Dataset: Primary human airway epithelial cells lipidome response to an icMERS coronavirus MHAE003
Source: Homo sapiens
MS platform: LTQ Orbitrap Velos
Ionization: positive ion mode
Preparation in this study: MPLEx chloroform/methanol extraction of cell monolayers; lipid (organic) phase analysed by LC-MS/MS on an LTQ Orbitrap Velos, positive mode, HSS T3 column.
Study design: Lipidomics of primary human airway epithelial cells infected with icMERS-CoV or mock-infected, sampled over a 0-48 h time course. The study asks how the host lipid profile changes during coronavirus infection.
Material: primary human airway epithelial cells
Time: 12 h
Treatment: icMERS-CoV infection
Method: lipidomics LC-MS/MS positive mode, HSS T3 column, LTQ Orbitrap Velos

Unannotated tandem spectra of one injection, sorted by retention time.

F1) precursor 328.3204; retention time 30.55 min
m/z (Th)|relative abundance
97.1013|13
111.1170|7
156.1748|8
212.2372|7
267.2687|4
282.3158|9
298.3108|28
300.3261|100
310.3107|51
328.3250|77

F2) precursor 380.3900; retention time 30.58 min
m/z (Th)|relative abundance
156.1815|4
212.2201|11
226.2580|17
238.2480|3
240.3037|21
268.2878|26
296.3567|39
319.3708|3
324.3598|36
334.3981|6
335.3919|4
362.4106|100
363.3956|15

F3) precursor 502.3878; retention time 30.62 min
m/z (Th)|relative abundance
292.3575|22
295.2495|9
331.3235|19
363.4252|13
379.4679|8
390.4676|26
415.3294|6
416.4117|6
439.5296|14
441.6568|6
442.4544|10
443.4629|5
444.7384|21
445.4511|56
446.4496|48
455.5417|6
456.6850|9
457.4841|86
459.4642|6
467.4415|9
484.5863|100
485.4873|68

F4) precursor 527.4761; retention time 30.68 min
m/z (Th)|relative abundance
340.7106|3
371.4159|3
405.4996|4
407.6680|3
415.5084|3
442.4533|6
467.4970|24
468.5535|3
469.5665|18
471.4791|42
481.5679|9
491.4768|9
493.6633|4
508.8263|8
509.6512|82
510.5819|19
519.1401|100
520.1622|7

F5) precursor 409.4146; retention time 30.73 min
m/z (Th)|relative abundance
99.0988|41
123.1295|10
140.1350|30
140.8186|3
155.1754|26
183.1924|5
269.2552|3
321.3210|3
323.3694|3
349.4111|4
351.4300|4
352.4373|3
353.3157|13
363.3571|8
373.4615|5
377.4280|3
390.4246|15
391.4817|100

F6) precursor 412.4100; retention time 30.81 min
m/z (Th)|relative abundance
395.4274|100
396.3788|3

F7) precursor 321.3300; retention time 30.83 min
m/z (Th)|relative abundance
81.0817|4
109.1238|7
121.1367|3
123.1519|9
125.1002|5
135.1729|11
136.1260|5
149.1627|6
175.1408|15
176.1637|20
178.2176|4
179.2215|5
181.1958|4
191.2224|6
205.2167|5
209.2387|7
237.2855|6
251.2961|5
302.3345|10
303.3684|100
318.3859|11

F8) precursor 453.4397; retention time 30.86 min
m/z (Th)|relative abundance
165.1760|8
191.2024|41
247.3097|9
297.3392|7
315.3654|8
331.4126|7
341.4102|9
354.6743|10
365.7409|8
368.7623|7
369.4323|14
371.1378|7
393.4704|28
394.6677|7
397.4028|100
398.3920|16
411.4860|30
417.4881|23
420.8368|10
423.4077|8
425.5198|16
434.4742|26

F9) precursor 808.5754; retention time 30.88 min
m/z (Th)|relative abundance
199.2137|67
227.2446|100
228.0174|4
459.5056|6
487.4704|5
749.7083|10
790.8580|10
791.8286|50

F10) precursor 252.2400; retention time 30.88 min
m/z (Th)|relative abundance
113.1188|3
138.1231|31
140.1787|19
153.2012|28
180.1837|100
180.8578|9

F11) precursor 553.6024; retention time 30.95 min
m/z (Th)|relative abundance
283.3197|5
377.4233|4
421.3513|4
433.3106|5
466.6603|5
469.5172|8
481.1637|6
489.0179|4
490.7422|7
493.4566|24
494.5307|5
496.4290|5
497.4061|54
498.2831|17
507.6822|10
508.6507|8
517.7128|14
518.5993|6
521.6805|16
534.8483|12
535.6390|100
536.6089|37

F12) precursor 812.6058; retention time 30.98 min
m/z (Th)|relative abundance
208.0571|8
227.2732|100
228.0549|9
331.3536|5
359.3676|6
605.8258|10
627.7671|7
714.7357|5
725.7286|12
794.9124|9
795.8085|14

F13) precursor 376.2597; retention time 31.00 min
m/z (Th)|relative abundance
207.1062|15
293.3275|100
317.3588|26
318.3783|14
319.3275|10
333.3348|21

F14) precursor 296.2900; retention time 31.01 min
m/z (Th)|relative abundance
81.0724|12
111.0807|100
111.8821|5
114.1490|6
122.9623|5
125.1585|61
125.9592|8
151.1799|5
171.1837|5
180.2301|5
193.7781|6
213.2569|21
236.1163|21
280.1357|6

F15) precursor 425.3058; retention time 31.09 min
m/z (Th)|relative abundance
138.1734|4
185.1703|5
257.2622|3
271.2776|100
283.2550|14
299.2906|5
303.3286|8
313.3451|8
323.3095|14
327.3311|35
339.3000|8
365.4366|5
367.4493|4
368.3825|4
369.3562|31
397.4523|3
406.4574|12
407.4643|26
408.4883|15

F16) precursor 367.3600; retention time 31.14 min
m/z (Th)|relative abundance
111.1291|19
123.1378|41
137.1703|18
139.1753|8
165.1826|28
183.2154|9
226.2863|28
293.3357|14
295.7613|8
298.2907|19
299.3261|100
321.3957|16
339.4109|75
350.4106|30

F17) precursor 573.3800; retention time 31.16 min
m/z (Th)|relative abundance
202.2399|62
204.1879|13
220.1960|14
221.1901|13
313.2906|6
457.5536|7
459.2962|6
461.5522|64
475.5377|10
485.7008|7
509.7812|7
512.6097|10
513.5930|16
514.6827|7
517.3774|47
527.6365|13
528.6359|10
537.7079|7
541.6075|11
554.6420|44
555.6195|100
556.7080|23

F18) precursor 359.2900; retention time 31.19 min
m/z (Th)|relative abundance
191.1066|45
359.2939|100

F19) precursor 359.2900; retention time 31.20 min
m/z (Th)|relative abundance
177.1252|5
191.1467|100
191.7987|9
205.1758|6
275.3292|10
285.2896|4
301.3112|3
303.3130|9
342.2609|8

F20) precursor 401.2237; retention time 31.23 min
m/z (Th)|relative abundance
345.3314|100
346.1651|8
384.3907|7

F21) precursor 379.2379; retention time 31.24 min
m/z (Th)|relative abundance
113.1271|4
123.1576|13
139.1568|3
165.2067|4
235.2630|6
237.2772|3
251.2839|8
291.3458|9
295.3281|5
308.2891|100
309.2930|25
315.2875|4
320.7108|7
362.4227|25

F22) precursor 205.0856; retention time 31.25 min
m/z (Th)|relative abundance
107.0189|5
123.1346|11
135.0988|100
164.1115|9
187.2090|31
194.1946|3

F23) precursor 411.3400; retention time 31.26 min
m/z (Th)|relative abundance
99.0927|3
155.1626|19
156.1697|14
217.1611|4
225.1608|6
243.2711|4
267.3243|4
287.2052|8
309.3485|7
341.3555|4
353.3744|4
354.3973|13
355.3828|100
366.4433|3
393.4567|63
394.3856|10

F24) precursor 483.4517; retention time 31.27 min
m/z (Th)|relative abundance
140.1499|32
213.2453|24
255.2002|4
370.7501|3
423.4299|6
427.2752|28
437.5255|8
438.4694|11
447.4062|5
450.6827|17
464.5507|11
465.5264|39
466.5591|100
467.5258|5
475.0581|93

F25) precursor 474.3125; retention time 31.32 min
m/z (Th)|relative abundance
362.3184|9
417.4810|5
418.3832|100
456.6562|5
457.4680|53

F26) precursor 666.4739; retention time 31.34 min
m/z (Th)|relative abundance
138.0889|11
210.1846|100
210.8134|12
606.6479|4
608.6248|3
610.6343|4
647.8372|6
648.7245|12
649.7147|3

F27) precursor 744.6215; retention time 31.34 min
m/z (Th)|relative abundance
100.0758|1
156.1383|3
184.0733|10
270.3154|3
271.3188|2
322.2350|12
348.2501|1
476.3580|1
477.3656|25
503.3791|1
589.4914|14
631.4844|1
632.4964|23
744.6224|100

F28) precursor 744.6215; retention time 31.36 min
m/z (Th)|relative abundance
322.3425|16
475.5123|4
477.5614|73
589.7051|36
631.6902|7
632.7302|100
726.7894|6

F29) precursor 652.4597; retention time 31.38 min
m/z (Th)|relative abundance
195.1431|11
196.2434|100
197.0160|6
565.6002|4
596.5445|7
633.7707|4
634.7103|11
635.6258|6

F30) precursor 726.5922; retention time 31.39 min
m/z (Th)|relative abundance
270.3154|100
401.2238|76
457.2865|34

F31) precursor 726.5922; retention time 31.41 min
m/z (Th)|relative abundance
271.0369|4
401.3564|19
457.4038|100
458.0378|7

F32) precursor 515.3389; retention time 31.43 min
m/z (Th)|relative abundance
347.1404|4
385.1935|4
403.2031|19
441.2554|34
459.2654|100

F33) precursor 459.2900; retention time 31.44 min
m/z (Th)|relative abundance
347.1417|16
385.1903|4
402.2271|46
403.1981|35
403.2333|100
441.2559|23

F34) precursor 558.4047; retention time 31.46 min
m/z (Th)|relative abundance
292.3271|4
403.4622|4
457.4375|38
458.4306|39
459.4039|28
473.4644|4
495.5930|4
497.4884|35
498.4929|6
500.5686|10
501.6028|24
502.5464|17
513.6033|10
514.7100|4
515.5220|22
522.6728|5
523.5721|5
526.5468|5
539.6138|26
540.6215|100
541.5572|42
549.3543|6

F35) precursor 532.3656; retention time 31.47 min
m/z (Th)|relative abundance
251.2752|7
263.3064|4
347.4189|4
392.3737|4
430.3849|5
431.2706|4
457.4313|75
458.5057|7
459.5588|8
469.3385|19
471.3923|25
472.3698|7
473.4836|14
474.4821|20
476.5120|28
486.6872|11
487.5465|43
489.5579|16
490.5809|4
497.5491|9
514.6096|100
515.5748|35

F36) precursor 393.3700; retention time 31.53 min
m/z (Th)|relative abundance
109.1261|5
123.1196|5
169.1674|12
281.3236|100
323.3612|7
333.3452|5
337.3663|13
365.3390|5
374.4092|7
376.3982|96

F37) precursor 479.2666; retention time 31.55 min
m/z (Th)|relative abundance
123.1521|17
195.2294|11
338.6540|11
351.4329|10
353.4034|16
394.3901|13
405.4962|41
407.7063|11
418.6968|17
423.4602|100
433.6648|52
435.6646|15
446.4568|21
450.8356|14
463.3919|16

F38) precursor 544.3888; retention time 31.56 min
m/z (Th)|relative abundance
123.8873|32
130.9828|29
195.0162|33
206.9274|31
242.1333|31
311.0494|32
401.2280|100
457.2899|57
511.6823|35

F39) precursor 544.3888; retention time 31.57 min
m/z (Th)|relative abundance
333.6676|7
351.7079|6
432.4756|16
433.1997|4
457.4858|100
458.6556|13
459.4587|4
463.0140|4
484.7369|15
487.5455|7
488.8102|30
497.6776|4
499.5208|6
508.9696|6
525.6473|21
526.6952|51
527.6431|8

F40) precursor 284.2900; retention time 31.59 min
m/z (Th)|relative abundance
71.0587|89
88.1238|47
112.1297|20
134.0310|17
161.0384|30
178.1190|18
202.2557|100
208.2574|25
242.2935|34
254.9605|20
256.0307|22
256.7603|20
272.1613|17

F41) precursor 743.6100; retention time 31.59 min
m/z (Th)|relative abundance
98.0966|15
100.0758|9
140.1070|13
156.1385|18
270.3156|4
322.2352|98
323.2378|8
348.2507|12
388.2819|6
390.2975|6
402.2986|5
434.3598|5
476.3582|100
477.3633|35
502.3727|11
544.4199|10
545.4235|10
588.4830|21
589.4907|18
630.4796|7
631.4880|56
743.6140|63

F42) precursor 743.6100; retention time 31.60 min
m/z (Th)|relative abundance
322.3445|6
476.5122|41
477.5021|8
544.6327|7
545.6115|6
588.6613|14
589.6873|7
630.7372|26
631.6833|100
632.3293|4

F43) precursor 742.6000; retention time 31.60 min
m/z (Th)|relative abundance
98.0966|4
140.1069|3
184.0733|4
286.3105|7
322.2350|12
388.2827|3
390.2976|4
402.2995|3
460.3640|4
476.3577|33
477.3655|4
501.3661|5
526.4106|3
527.4188|3
543.4131|3
544.4201|27
557.4279|3
588.4827|12
630.4808|60
656.5444|4
742.6059|100

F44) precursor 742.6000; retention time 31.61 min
m/z (Th)|relative abundance
460.5052|3
476.5208|12
477.5312|8
501.4956|4
544.5991|28
588.6770|5
589.6683|5
630.6678|100
656.8182|9
724.7527|4

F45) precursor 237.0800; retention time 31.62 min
m/z (Th)|relative abundance
116.9680|49
134.9785|7
195.0359|100
237.0831|13

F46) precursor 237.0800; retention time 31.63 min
m/z (Th)|relative abundance
179.2119|4
195.0903|100
195.8074|17

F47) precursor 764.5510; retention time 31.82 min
m/z (Th)|relative abundance
199.2049|62
199.8829|4
227.2844|100
227.9818|6
459.5400|6
487.4951|6
579.6473|5
623.5943|5
704.6912|3
745.8011|4
746.7720|18
747.7051|75

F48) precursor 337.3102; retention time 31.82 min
m/z (Th)|relative abundance
95.0856|82
97.1013|48
109.1012|100
111.1169|37
113.0599|33
121.1015|14
123.0805|18
123.1169|99
127.0752|20
135.1171|13
137.0961|19
137.1325|61
141.0912|12
151.1120|15
151.1482|40
155.1068|12
165.1275|13
165.1636|32
179.1433|13
179.1788|12
319.2970|12
337.3062|79

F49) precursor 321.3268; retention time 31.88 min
m/z (Th)|relative abundance
95.1092|19
111.1040|30
135.1453|20
149.1401|56
163.1396|43
167.2094|76
177.0577|26
191.2469|71
202.9431|20
208.2653|26
219.2722|100
251.1543|79
261.2956|90
293.3214|42
304.2856|56

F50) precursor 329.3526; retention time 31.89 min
m/z (Th)|relative abundance
135.1568|18
151.1400|10
175.1989|15
189.2361|45
203.2403|100
217.2235|31
217.8891|19
219.2005|15
245.9239|8
251.2414|25
253.1509|54
271.3239|19
300.1446|31
300.9024|11
313.2939|11

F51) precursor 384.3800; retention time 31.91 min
m/z (Th)|relative abundance
85.0622|4
103.1095|17
155.0866|3
328.3911|10
336.7199|5
337.3806|26
357.3932|3
364.8919|3
367.4275|100
368.2672|5

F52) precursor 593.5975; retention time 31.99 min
m/z (Th)|relative abundance
109.1016|4
123.1167|3
140.1436|7
184.0734|8
361.3559|3
367.2703|4
368.2755|41
369.2794|39
480.4003|34
481.4044|100

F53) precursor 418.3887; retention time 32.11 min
m/z (Th)|relative abundance
95.1151|7
97.1296|3
99.0968|3
111.0986|5
113.0390|26
127.1266|3
131.0393|100
131.8914|8
358.4366|4
362.4052|5
401.4574|12

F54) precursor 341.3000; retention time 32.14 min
m/z (Th)|relative abundance
81.0906|12
97.1272|23
109.1195|21
111.1382|17
123.1377|18
125.1360|6
137.1357|15
151.1902|8
170.2051|5
193.2398|4
249.3098|14
285.3554|100
295.3513|11
312.3859|18

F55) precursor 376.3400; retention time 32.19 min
m/z (Th)|relative abundance
152.1657|5
190.0134|6
203.2445|5
293.3663|43
294.3210|17
303.3528|7
310.9285|4
320.1020|5
341.7544|10
348.3763|5
359.4077|100
360.3590|10

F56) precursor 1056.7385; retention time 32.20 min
m/z (Th)|relative abundance
227.2256|100
227.8537|11
359.4023|9
487.5281|3
531.4771|3
813.7642|5
1039.1284|3
1039.9828|24

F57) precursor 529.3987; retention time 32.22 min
m/z (Th)|relative abundance
267.3115|6
297.3305|4
335.6669|4
351.3623|4
398.6801|5
417.5146|6
444.4255|5
466.5664|11
467.4896|4
470.7538|8
473.5289|100
476.4829|4
483.6972|6
484.6512|8
485.5194|8
486.5347|5
487.4352|9
493.6583|8
497.3427|8
510.5951|20
512.6651|16
521.1305|10

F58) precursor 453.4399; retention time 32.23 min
m/z (Th)|relative abundance
123.1582|8
137.0493|8
140.1526|12
156.1454|8
183.1940|23
187.2252|10
285.3583|7
327.3690|16
375.4332|9
380.6785|8
383.1859|11
389.6945|7
392.6711|7
395.4837|20
396.4367|8
397.4560|54
418.6563|7
420.7331|15
425.6845|17
436.4983|100

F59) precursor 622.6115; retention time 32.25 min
m/z (Th)|relative abundance
184.2040|51
284.3165|11
298.3696|8
510.8150|9
537.4176|15
538.4321|8
548.6743|15
552.3014|9
559.6211|32
562.6956|32
563.5816|11
564.6483|29
565.6552|11
566.5984|27
567.3643|11
577.7031|12
586.8682|11
587.6097|14
590.7241|15
594.7078|7
604.7280|100
605.6428|33

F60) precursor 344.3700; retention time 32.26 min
m/z (Th)|relative abundance
121.9284|17
201.1271|23
231.1711|14
243.1741|100
253.9982|18
254.2419|16
258.0576|15
259.1355|19
321.6935|17
326.3316|64
329.8954|17

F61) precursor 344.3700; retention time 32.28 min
m/z (Th)|relative abundance
149.1641|6
201.2354|26
205.1529|9
217.2015|7
229.1772|3
243.2681|100
244.2670|3
245.3026|4
259.2320|3
281.3076|8
288.3179|8
300.1280|5
312.3660|6
326.3926|52

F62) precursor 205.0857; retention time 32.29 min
m/z (Th)|relative abundance
62.0124|4
81.1135|5
120.8792|8
135.1743|100
136.0514|3
137.0732|4
148.0893|5
163.9219|7
177.2122|30
187.2126|39
188.2000|11
202.7617|3

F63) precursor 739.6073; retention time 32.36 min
m/z (Th)|relative abundance
399.4551|25
411.4160|8
445.6747|8
457.4054|8
569.3510|8
605.6094|8
607.6547|8
627.7030|26
641.6769|14
647.8481|8
654.7153|13
663.6576|22
665.6943|40
679.6979|44
680.5742|13
681.7766|18
683.7596|9
707.8796|8
721.7726|100
722.6326|17
728.4492|11
730.7039|16
